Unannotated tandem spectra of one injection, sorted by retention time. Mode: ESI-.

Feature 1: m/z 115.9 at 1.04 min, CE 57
strong (>30%): 99.9 115.9
weak (<5%): 116.1

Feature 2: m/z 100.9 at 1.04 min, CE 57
strong (>30%): 99.9
medium (5-30%): 100.9 100.9
weak (<5%): 99.9

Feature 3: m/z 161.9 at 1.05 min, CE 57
strong (>30%): 115.9
medium (5-30%): 99.9 161.9
weak (<5%): 62.0 116.9

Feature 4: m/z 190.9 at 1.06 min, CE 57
strong (>30%): 102.9 146.9
medium (5-30%): 87.9 103.9 123.9
weak (<5%): 105.9

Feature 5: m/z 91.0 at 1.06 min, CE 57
strong (>30%): 90.9
medium (5-30%): 75.5 78.9 88.7

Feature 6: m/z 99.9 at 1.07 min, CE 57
strong (>30%): 99.9
weak (<5%): 97.9 99.9

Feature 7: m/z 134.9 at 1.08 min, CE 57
strong (>30%): 134.9
medium (5-30%): 99.9
weak (<5%): 100.9 134.9 134.9

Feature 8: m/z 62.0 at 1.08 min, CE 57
strong (>30%): 62.0

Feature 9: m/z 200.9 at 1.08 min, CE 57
strong (>30%): 99.9 200.9
weak (<5%): 100.9

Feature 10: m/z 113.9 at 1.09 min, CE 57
strong (>30%): 97.9 113.9
medium (5-30%): 70.0 114.1
weak (<5%): 51.5 78.1 91.3 105.3

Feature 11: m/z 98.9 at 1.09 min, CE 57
strong (>30%): 98.9
medium (5-30%): 89.9 99.0 99.0

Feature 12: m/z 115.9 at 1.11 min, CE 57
strong (>30%): 99.9 115.9
weak (<5%): 72.0 98.0 100.9

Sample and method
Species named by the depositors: Eggerthella lenta
MS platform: Thermo Q Exactive HF hybrid Orbitrap
Run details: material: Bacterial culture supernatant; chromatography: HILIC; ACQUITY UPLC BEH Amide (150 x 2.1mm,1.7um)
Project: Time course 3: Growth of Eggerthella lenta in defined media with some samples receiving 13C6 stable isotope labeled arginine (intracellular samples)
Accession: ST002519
